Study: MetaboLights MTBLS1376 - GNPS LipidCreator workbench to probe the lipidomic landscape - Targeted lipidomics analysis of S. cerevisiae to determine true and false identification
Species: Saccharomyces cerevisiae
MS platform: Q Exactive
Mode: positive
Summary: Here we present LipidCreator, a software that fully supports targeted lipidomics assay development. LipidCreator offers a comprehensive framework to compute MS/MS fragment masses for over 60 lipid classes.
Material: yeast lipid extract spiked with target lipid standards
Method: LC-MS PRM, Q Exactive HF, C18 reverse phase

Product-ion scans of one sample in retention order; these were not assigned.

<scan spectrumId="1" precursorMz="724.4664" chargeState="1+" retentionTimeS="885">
<m_z>146.982 153.190 211.875 211.902 211.910 211.919 211.927 453.355 547.471 600.504</m_z>
<I>8 4 100 14 7 7 5 6 6 14</I>
</scan>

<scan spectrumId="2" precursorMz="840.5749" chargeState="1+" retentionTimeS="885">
<m_z>86.097 116.071 146.982 236.029 635.540 657.522 781.514 840.587</m_z>
<I>15 2 9 4 2 22 100 48</I>
</scan>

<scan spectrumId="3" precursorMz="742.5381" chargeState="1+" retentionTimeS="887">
<m_z>120.966 164.008 165.012 166.013 546.790 579.526 599.505 601.507 699.484 712.551</m_z>
<I>10 100 13 4 3 16 3 48 49 8</I>
</scan>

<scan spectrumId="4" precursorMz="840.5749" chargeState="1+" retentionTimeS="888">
<m_z>86.097 146.982 635.539 657.521 781.513 840.587</m_z>
<I>14 9 3 22 100 45</I>
</scan>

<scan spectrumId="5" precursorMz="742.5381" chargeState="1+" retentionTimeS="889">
<m_z>84.921 120.966 164.008 376.879 528.777 546.788 579.524 601.508 699.484 712.529</m_z>
<I>6 8 100 6 34 39 11 47 62 21</I>
</scan>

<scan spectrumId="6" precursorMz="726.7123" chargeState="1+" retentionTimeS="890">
<m_z>211.869 211.883 211.892 211.900 211.909 211.917 211.925 434.354 546.106 665.640</m_z>
<I>79 100 14 21 14 10 9 6 7 7</I>
</scan>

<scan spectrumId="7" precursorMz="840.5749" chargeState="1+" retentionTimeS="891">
<m_z>86.097 146.982 635.539 657.521 781.513 840.587</m_z>
<I>13 8 2 22 100 45</I>
</scan>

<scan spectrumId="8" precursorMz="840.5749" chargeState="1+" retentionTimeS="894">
<m_z>86.097 146.982 635.539 657.522 781.514 840.587</m_z>
<I>14 9 2 24 100 44</I>
</scan>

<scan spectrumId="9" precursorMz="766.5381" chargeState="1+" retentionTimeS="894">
<m_z>155.010 164.008 293.227 311.237 341.305 625.514 651.534 713.287 723.494 766.534</m_z>
<I>16 68 16 19 23 35 100 6 20 54</I>
</scan>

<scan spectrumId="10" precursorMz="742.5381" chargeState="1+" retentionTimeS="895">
<m_z>164.008 296.905 508.386 523.602 528.778 546.789 601.507 649.345 699.480 712.658</m_z>
<I>40 5 6 5 54 100 22 6 11 10</I>
</scan>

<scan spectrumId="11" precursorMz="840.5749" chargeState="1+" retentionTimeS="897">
<m_z>86.096 146.982 211.878 635.539 657.521 781.513 840.587</m_z>
<I>13 9 4 2 22 100 44</I>
</scan>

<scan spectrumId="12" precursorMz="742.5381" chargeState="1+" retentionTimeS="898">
<m_z>142.948 164.008 185.879 422.459 509.499 528.778 546.788 601.506 699.485 712.685</m_z>
<I>6 45 5 5 5 59 100 34 9 17</I>
</scan>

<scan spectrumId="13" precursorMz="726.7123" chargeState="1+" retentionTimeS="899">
<m_z>65.966 335.258 392.293 568.237 625.936 685.434 713.157</m_z>
<I>5 11 13 6 7 100 12</I>
</scan>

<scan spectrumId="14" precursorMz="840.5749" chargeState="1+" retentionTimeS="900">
<m_z>86.097 146.982 546.788 635.540 657.521 781.513 840.587</m_z>
<I>14 9 4 3 24 100 47</I>
</scan>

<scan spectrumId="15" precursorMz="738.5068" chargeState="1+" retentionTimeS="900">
<m_z>74.097 76.076 211.870 211.883 211.891 211.900 211.909 211.917 609.395 665.459</m_z>
<I>62 21 100 17 13 16 14 8 16 7</I>
</scan>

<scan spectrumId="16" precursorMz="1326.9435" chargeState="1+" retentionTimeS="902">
<m_z>495.265 496.269 551.328 552.331 607.390 608.394 663.453 664.456</m_z>
<I>6 4 40 25 100 82 90 89</I>
</scan>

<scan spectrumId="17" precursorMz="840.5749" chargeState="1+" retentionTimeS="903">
<m_z>86.097 146.982 546.789 657.521 781.513 840.587</m_z>
<I>15 10 5 24 100 44</I>
</scan>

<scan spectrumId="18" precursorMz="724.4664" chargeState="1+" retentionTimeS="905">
<m_z>60.081 62.061 551.326 552.331 607.389 608.395 609.395 663.452 664.457 712.760</m_z>
<I>27 10 12 33 21 100 9 34 76 12</I>
</scan>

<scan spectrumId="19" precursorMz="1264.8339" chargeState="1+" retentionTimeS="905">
<m_z>211.871 211.884 211.892 211.900 211.909 211.917 342.721 480.843 578.821 868.201</m_z>
<I>100 32 11 17 10 6 5 10 6 6</I>
</scan>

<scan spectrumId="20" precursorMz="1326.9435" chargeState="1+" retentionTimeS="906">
<m_z>495.266 496.268 551.328 552.332 607.391 608.394 663.453 664.457</m_z>
<I>8 3 39 27 100 80 84 92</I>
</scan>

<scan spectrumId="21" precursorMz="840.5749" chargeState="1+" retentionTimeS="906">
<m_z>86.097 146.982 546.789 657.522 711.483 781.514 840.587</m_z>
<I>13 8 9 23 3 100 45</I>
</scan>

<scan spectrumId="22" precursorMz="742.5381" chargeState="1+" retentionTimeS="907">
<m_z>113.851 164.008 343.108 379.300 528.778 546.789 595.263 712.702</m_z>
<I>6 7 6 6 61 100 6 22</I>
</scan>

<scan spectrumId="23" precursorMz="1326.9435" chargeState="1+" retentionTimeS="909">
<m_z>211.864 211.878 495.264 496.269 551.328 552.332 607.391 608.394 663.453 664.456</m_z>
<I>7 25 6 4 43 28 100 83 98 94</I>
</scan>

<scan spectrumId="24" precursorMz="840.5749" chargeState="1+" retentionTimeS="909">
<m_z>86.097 146.982 528.778 546.788 644.765 657.522 712.086 781.513 840.587</m_z>
<I>15 7 4 17 5 23 3 100 49</I>
</scan>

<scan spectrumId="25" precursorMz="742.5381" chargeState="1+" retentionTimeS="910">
<m_z>60.015 64.934 135.939 375.962 430.903 475.359 528.778 546.788 608.741 712.458</m_z>
<I>4 4 4 4 4 4 65 100 4 12</I>
</scan>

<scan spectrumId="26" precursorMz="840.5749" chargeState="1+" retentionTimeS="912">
<m_z>86.097 146.982 528.777 546.788 644.764 657.521 781.514 840.587</m_z>
<I>14 8 5 30 8 25 100 47</I>
</scan>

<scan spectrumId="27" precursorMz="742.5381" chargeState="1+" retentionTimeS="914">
<m_z>164.008 260.764 268.807 510.766 528.778 546.788 608.740 616.901 626.750 712.574</m_z>
<I>4 4 4 7 67 100 5 4 6 15</I>
</scan>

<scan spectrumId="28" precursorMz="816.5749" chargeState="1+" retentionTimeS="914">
<m_z>64.933 64.973 86.097 146.982 184.074 305.293 633.523 712.859 757.513 785.917</m_z>
<I>3 4 15 12 14 3 22 14 100 4</I>
</scan>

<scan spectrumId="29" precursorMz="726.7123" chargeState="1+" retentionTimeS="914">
<m_z>211.877 211.889 211.899 211.909 211.917 211.926 211.935 221.233 403.087 685.435</m_z>
<I>100 16 18 27 19 12 6 5 4 9</I>
</scan>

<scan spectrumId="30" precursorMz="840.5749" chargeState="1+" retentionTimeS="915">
<m_z>86.097 146.982 211.874 211.907 528.778 546.789 644.767 657.521 781.514 840.587</m_z>
<I>13 10 30 8 9 35 11 21 100 45</I>
</scan>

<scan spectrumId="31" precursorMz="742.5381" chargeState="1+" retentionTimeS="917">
<m_z>173.110 339.304 400.980 510.769 528.778 546.741 546.788 608.745 626.752 712.717</m_z>
<I>3 4 3 8 57 4 100 5 4 10</I>
</scan>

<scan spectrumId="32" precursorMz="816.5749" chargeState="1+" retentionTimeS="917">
<m_z>86.097 146.982 611.539 633.521 757.514</m_z>
<I>16 11 4 19 100</I>
</scan>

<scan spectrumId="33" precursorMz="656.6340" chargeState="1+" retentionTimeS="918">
<m_z>211.865 211.879 211.890 211.900 211.909 211.917 311.257 327.252 547.472 563.466</m_z>
<I>50 100 27 21 28 26 67 29 93 24</I>
</scan>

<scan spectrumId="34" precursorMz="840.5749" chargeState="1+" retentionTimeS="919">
<m_z>86.097 146.982 528.777 546.788 626.751 644.765 657.521 712.531 781.514 840.586</m_z>
<I>15 10 10 45 5 12 26 5 100 48</I>
</scan>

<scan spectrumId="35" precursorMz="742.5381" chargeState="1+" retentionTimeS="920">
<m_z>211.870 211.884 211.893 211.902 211.910 211.919 211.927 431.899 528.778 546.788</m_z>
<I>100 27 24 18 20 16 7 5 60 89</I>
</scan>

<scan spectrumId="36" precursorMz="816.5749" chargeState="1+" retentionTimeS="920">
<m_z>86.097 146.982 611.540 633.521 757.514</m_z>
<I>17 12 3 21 100</I>
</scan>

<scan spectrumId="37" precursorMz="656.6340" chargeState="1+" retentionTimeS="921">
<m_z>58.066 217.007 217.194 309.242 311.258 327.252 449.361 545.456 547.472 563.465</m_z>
<I>7 4 4 15 70 31 4 20 100 28</I>
</scan>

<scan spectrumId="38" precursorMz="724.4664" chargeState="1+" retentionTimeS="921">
<m_z>64.066 211.864 211.878 211.907 251.897 428.355 557.496</m_z>
<I>4 26 100 18 4 4 5</I>
</scan>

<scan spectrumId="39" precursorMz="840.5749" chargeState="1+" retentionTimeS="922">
<m_z>86.097 146.982 528.776 546.789 626.750 644.764 657.520 712.514 781.514 840.586</m_z>
<I>14 11 8 41 3 13 21 8 100 44</I>
</scan>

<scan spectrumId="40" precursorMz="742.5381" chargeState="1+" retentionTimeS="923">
<m_z>83.996 242.863 454.916 505.455 510.768 523.608 528.778 532.687 546.788 712.773</m_z>
<I>5 5 5 5 7 5 73 5 100 19</I>
</scan>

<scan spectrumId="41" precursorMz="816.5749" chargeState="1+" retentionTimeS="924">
<m_z>86.096 146.982 307.299 611.539 633.521 757.513 816.587</m_z>
<I>16 11 2 4 22 100 55</I>
</scan>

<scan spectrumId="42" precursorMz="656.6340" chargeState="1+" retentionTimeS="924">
<m_z>309.242 311.257 327.252 381.316 382.318 400.046 467.854 547.471 563.466 638.558</m_z>
<I>7 71 22 10 34 7 7 100 11 27</I>
</scan>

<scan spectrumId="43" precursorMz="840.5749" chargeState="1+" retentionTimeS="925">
<m_z>86.097 146.982 528.778 546.788 626.755 644.767 657.523 712.538 781.514 840.587</m_z>
<I>13 4 11 52 5 12 24 10 100 38</I>
</scan>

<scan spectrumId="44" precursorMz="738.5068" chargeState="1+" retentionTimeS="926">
<m_z>164.008 211.863 211.877 211.887 211.905 211.914 211.922 211.930 278.980 578.067</m_z>
<I>5 17 100 14 16 14 7 6 4 4</I>
</scan>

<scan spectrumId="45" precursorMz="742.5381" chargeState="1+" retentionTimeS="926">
<m_z>142.909 233.763 300.998 381.288 510.769 528.779 546.789 608.749 644.766 712.472</m_z>
<I>5 6 5 5 7 64 100 5 5 13</I>
</scan>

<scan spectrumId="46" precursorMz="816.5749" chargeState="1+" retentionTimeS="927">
<m_z>86.097 146.982 611.540 633.521 757.514 816.587</m_z>
<I>15 11 3 20 100 54</I>
</scan>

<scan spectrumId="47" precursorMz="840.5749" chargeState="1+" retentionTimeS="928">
<m_z>86.097 93.074 146.982 528.777 546.788 644.762 657.520 711.961 712.022 781.513</m_z>
<I>13 3 4 6 41 10 17 3 5 100</I>
</scan>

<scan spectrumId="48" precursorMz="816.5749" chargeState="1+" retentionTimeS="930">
<m_z>86.097 146.982 211.868 211.883 611.540 633.521 757.514</m_z>
<I>16 11 3 2 3 22 100</I>
</scan>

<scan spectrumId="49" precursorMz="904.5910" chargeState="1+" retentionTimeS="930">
<m_z>78.993 156.138 165.878 330.183 461.528 614.834 651.535 712.053 791.100 806.492</m_z>
<I>3 6 3 16 3 3 100 13 3 4</I>
</scan>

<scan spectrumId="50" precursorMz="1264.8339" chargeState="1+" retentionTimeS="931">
<m_z>184.074 211.870 211.883 211.892 211.901 211.909 211.917 211.935 437.785 816.586</m_z>
<I>8 100 16 18 18 14 13 5 5 8</I>
</scan>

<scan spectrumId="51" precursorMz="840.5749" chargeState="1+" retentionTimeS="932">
<m_z>86.097 146.982 184.074 528.778 546.788 644.768 657.522 711.950 781.515 840.587</m_z>
<I>12 6 12 6 21 6 20 14 100 41</I>
</scan>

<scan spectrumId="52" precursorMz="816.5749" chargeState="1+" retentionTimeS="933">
<m_z>86.097 146.982 611.540 633.522 757.514</m_z>
<I>16 9 3 20 100</I>
</scan>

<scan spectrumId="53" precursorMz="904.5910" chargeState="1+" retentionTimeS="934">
<m_z>156.138 211.854 211.863 211.876 211.887 211.905 211.913 211.922 330.182 651.534</m_z>
<I>12 4 15 67 11 9 9 8 67 100</I>
</scan>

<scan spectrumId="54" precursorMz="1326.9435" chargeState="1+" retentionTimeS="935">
<m_z>165.918 211.871 211.885 211.893 211.902 211.911 211.919 211.927 390.924 539.772</m_z>
<I>5 100 25 23 16 18 14 6 5 4</I>
</scan>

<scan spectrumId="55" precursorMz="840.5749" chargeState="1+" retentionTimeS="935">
<m_z>65.021 86.097 146.982 528.779 546.788 644.766 657.520 712.508 781.513 840.584</m_z>
<I>5 7 7 4 50 7 17 9 100 43</I>
</scan>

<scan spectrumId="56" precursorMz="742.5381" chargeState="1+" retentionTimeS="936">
<m_z>64.895 124.920 288.989 297.008 404.006 517.438 528.779 546.753 546.789 712.521</m_z>
<I>7 7 7 8 7 7 72 6 100 22</I>
</scan>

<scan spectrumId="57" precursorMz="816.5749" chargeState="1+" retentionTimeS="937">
<m_z>86.097 146.982 611.538 633.522 757.514</m_z>
<I>14 11 2 21 100</I>
</scan>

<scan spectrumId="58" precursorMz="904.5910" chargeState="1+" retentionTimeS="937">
<m_z>156.139 184.073 240.109 290.338 330.183 446.413 458.415 651.534 653.260 712.573</m_z>
<I>3 21 3 3 100 3 4 41 3 10</I>
</scan>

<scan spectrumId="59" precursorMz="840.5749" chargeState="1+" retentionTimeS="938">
<m_z>86.097 528.776 546.788 626.752 644.764 657.519 712.534 781.515 790.967 840.586</m_z>
<I>7 18 100 9 33 19 21 98 6 52</I>
</scan>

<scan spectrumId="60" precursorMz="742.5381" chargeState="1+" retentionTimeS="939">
<m_z>65.066 226.181 427.410 506.795 510.768 528.777 546.788 615.645 712.517 712.584</m_z>
<I>4 4 4 4 5 86 100 4 7 8</I>
</scan>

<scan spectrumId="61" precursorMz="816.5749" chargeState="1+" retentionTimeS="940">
<m_z>86.097 146.982 611.538 633.521 712.843 757.514</m_z>
<I>17 13 5 20 2 100</I>
</scan>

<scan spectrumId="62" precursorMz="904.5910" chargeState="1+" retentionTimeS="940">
<m_z>184.073 187.212 330.183 462.273 550.329 631.793 651.537 707.486 712.665 806.487</m_z>
<I>47 3 100 3 4 3 5 3 6 5</I>
</scan>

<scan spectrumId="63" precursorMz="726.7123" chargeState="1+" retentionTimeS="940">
<m_z>202.762 211.868 211.882 211.893 211.902 211.911 211.920 211.929 361.056 552.418</m_z>
<I>7 100 50 37 36 36 26 12 6 6</I>
</scan>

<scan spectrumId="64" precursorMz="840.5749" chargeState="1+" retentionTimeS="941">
<m_z>184.073 211.873 211.888 211.899 211.909 211.918 528.778 546.788 644.766 781.514</m_z>
<I>37 85 20 27 35 27 18 100 33 67</I>
</scan>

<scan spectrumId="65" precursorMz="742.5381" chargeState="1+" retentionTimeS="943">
<m_z>392.427 394.398 474.051 510.763 528.777 546.788 586.863 626.751 647.003 712.742</m_z>
<I>4 4 4 4 58 100 4 5 4 15</I>
</scan>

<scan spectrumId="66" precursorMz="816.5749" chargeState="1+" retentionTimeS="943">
<m_z>86.097 146.982 611.536 633.521 713.033 757.514 816.587</m_z>
<I>16 11 4 23 3 100 58</I>
</scan>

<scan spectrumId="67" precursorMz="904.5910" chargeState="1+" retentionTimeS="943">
<m_z>184.073 330.182 378.003 487.875 502.128 712.809 799.554 806.487</m_z>
<I>54 100 3 3 3 12 3 13</I>
</scan>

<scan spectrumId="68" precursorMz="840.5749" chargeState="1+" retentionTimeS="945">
<m_z>86.097 184.073 528.778 544.339 546.788 626.755 644.762 657.520 712.564 781.515</m_z>
<I>4 38 22 14 100 11 23 13 8 49</I>
</scan>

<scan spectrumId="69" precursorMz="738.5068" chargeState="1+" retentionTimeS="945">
<m_z>302.168 465.357 466.361 467.364 542.191 548.475 549.479 675.202 712.692 712.759</m_z>
<I>5 20 100 82 6 19 39 5 13 10</I>
</scan>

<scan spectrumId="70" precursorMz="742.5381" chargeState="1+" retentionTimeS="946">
<m_z>211.855 211.857 211.868 211.885 211.898 211.909 211.918 211.928 528.777 546.788</m_z>
<I>6 6 49 35 23 34 28 12 62 100</I>
</scan>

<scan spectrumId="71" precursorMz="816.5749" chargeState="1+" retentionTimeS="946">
<m_z>86.097 146.982 611.540 633.521 712.795 757.514</m_z>
<I>14 10 3 23 3 100</I>
</scan>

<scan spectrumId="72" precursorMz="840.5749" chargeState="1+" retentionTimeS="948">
<m_z>86.097 184.073 528.778 544.341 546.789 626.753 644.765 657.519 781.514 840.586</m_z>
<I>4 39 19 19 100 22 24 6 33 16</I>
</scan>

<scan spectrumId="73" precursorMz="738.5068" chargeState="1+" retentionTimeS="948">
<m_z>465.357 466.361 467.364 542.585 547.471 548.475 549.478 592.759 598.160 712.817</m_z>
<I>42 100 100 7 7 25 48 6 7 11</I>
</scan>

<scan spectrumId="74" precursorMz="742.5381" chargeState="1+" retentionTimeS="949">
<m_z>373.314 488.342 510.766 528.777 528.819 546.788 597.696 608.742 712.795 724.588</m_z>
<I>3 4 6 63 5 100 3 4 10 5</I>
</scan>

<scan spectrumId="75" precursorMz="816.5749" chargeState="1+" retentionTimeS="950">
<m_z>86.097 146.982 633.522 712.928 757.514</m_z>
<I>12 11 18 4 100</I>
</scan>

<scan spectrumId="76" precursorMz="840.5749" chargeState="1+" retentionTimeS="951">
<m_z>184.073 528.779 544.340 546.788 626.755 644.765 657.523 712.549 781.516 840.587</m_z>
<I>34 27 10 100 13 24 4 7 28 9</I>
</scan>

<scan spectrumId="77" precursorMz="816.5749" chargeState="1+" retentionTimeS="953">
<m_z>86.097 146.982 633.521 712.758 757.514 812.132 816.587</m_z>
<I>14 9 24 4 100 2 58</I>
</scan>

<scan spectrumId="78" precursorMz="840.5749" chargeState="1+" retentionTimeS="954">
<m_z>184.073 528.776 544.339 546.788 608.744 626.751 644.763 712.014 781.513 840.582</m_z>
<I>21 14 5 100 4 13 23 9 29 11</I>
</scan>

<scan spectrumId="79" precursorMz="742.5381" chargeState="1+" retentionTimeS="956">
<m_z>221.173 409.887 426.830 428.843 448.812 510.765 528.778 546.788 712.597 712.657</m_z>
<I>3 3 3 3 3 4 66 100 5 3</I>
</scan>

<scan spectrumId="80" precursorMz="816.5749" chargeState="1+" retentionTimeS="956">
<m_z>86.097 146.982 211.857 211.876 211.894 211.907 211.917 211.928 633.521 757.513</m_z>
<I>23 14 9 27 11 25 22 5 26 100</I>
</scan>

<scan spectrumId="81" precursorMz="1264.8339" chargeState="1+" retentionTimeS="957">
<m_z>211.870 211.887 211.900 211.910 211.920 211.929 480.842 578.819 683.643 751.349</m_z>
<I>100 58 49 71 53 15 31 10 7 7</I>
</scan>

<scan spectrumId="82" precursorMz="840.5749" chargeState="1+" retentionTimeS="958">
<m_z>184.073 528.779 544.338 546.788 626.755 644.763 657.518 711.952 781.514 840.585</m_z>
<I>21 27 4 100 13 19 4 14 26 12</I>
</scan>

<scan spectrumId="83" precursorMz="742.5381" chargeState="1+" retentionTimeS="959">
<m_z>80.889 112.949 178.003 314.802 481.126 510.767 528.777 546.787 706.577 712.730</m_z>
<I>3 3 3 3 3 3 66 100 5 11</I>
</scan>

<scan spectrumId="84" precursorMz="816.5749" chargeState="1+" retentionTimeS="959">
<m_z>86.097 125.840 146.982 182.789 611.536 633.521 713.000 757.514 816.586</m_z>
<I>16 2 8 2 2 19 9 100 55</I>
</scan>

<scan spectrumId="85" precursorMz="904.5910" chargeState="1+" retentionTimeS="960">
<m_z>184.073 211.851 211.863 211.880 211.893 211.905 211.914 211.924 330.183 806.492</m_z>
<I>8 7 33 100 28 49 49 32 21 8</I>
</scan>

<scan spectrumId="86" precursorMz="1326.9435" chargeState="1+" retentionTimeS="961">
<m_z>211.849 211.860 211.876 211.889 211.900 211.910 211.919 211.928 290.249 727.879</m_z>
<I>8 19 100 19 32 38 28 10 6 5</I>
</scan>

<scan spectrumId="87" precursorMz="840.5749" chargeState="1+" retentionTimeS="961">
<m_z>76.873 184.073 520.375 528.778 546.788 626.752 644.764 712.550 781.512 840.585</m_z>
<I>6 20 7 35 100 8 29 10 45 26</I>
</scan>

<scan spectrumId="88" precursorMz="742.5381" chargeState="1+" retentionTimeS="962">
<m_z>59.959 77.028 108.116 249.726 426.424 511.872 528.777 546.788 706.579 712.529</m_z>
<I>5 5 5 5 5 5 71 100 10 10</I>
</scan>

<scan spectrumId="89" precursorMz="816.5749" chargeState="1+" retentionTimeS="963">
<m_z>86.097 146.982 184.073 260.993 545.314 604.817 633.521 712.718 757.514 789.334</m_z>
<I>14 4 5 3 2 3 20 4 100 3</I>
</scan>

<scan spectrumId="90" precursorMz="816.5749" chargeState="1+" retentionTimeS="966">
<m_z>86.097 146.982 184.073 326.693 439.870 633.521 712.840 743.210 757.514 816.587</m_z>
<I>12 5 4 3 3 21 10 3 100 62</I>
</scan>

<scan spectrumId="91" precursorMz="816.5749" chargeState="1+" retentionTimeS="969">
<m_z>86.097 146.982 184.074 258.815 633.520 661.780 712.971 713.034 757.514 816.586</m_z>
<I>13 12 28 3 19 4 11 4 100 53</I>
</scan>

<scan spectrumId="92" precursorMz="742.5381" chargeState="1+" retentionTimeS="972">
<m_z>211.872 211.892 211.900 211.909 211.917 211.926 362.869 528.779 546.788 678.703</m_z>
<I>100 13 14 10 8 5 4 25 37 4</I>
</scan>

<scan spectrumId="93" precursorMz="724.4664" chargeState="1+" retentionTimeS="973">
<m_z>117.884 129.142 211.866 211.880 211.890 211.898 211.906 211.914 211.923 269.321</m_z>
<I>7 7 78 100 26 16 20 13 12 7</I>
</scan>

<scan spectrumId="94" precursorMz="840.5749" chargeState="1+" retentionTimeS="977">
<m_z>180.968 184.073 185.077 186.078 528.778 546.788 626.754 644.765 712.518 781.515</m_z>
<I>6 93 8 7 20 100 11 25 19 28</I>
</scan>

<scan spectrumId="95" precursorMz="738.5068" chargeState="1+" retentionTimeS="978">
<m_z>74.886 120.847 142.948 211.875 211.897 211.905 211.914 211.923 211.932 424.327</m_z>
<I>4 5 18 100 14 19 17 13 6 14</I>
</scan>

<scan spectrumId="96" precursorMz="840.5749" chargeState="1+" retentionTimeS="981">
<m_z>179.845 184.073 185.077 528.778 546.788 608.743 626.755 644.765 711.961 781.513</m_z>
<I>4 54 16 21 100 5 6 23 10 17</I>
</scan>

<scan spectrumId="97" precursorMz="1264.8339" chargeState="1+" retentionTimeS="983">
<m_z>211.867 211.882 211.894 211.905 211.914 211.924 211.935 480.843 578.819 591.291</m_z>
<I>100 62 45 53 50 29 7 53 25 7</I>
</scan>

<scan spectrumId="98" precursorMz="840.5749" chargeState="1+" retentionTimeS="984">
<m_z>65.026 184.074 185.077 381.991 528.779 546.788 626.754 644.766 711.978 781.513</m_z>
<I>4 55 14 4 22 100 7 29 13 15</I>
</scan>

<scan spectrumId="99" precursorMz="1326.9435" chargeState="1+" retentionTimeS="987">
<m_z>211.861 211.878 211.891 211.903 211.913 211.922 211.933 511.150 798.546 941.848</m_z>
<I>17 100 22 40 45 31 10 6 5 5</I>
</scan>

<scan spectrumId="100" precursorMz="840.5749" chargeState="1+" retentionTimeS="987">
<m_z>184.073 185.077 528.776 546.788 626.755 644.765 657.520 712.517 712.577 781.514</m_z>
<I>40 5 21 100 6 33 5 8 5 16</I>
</scan>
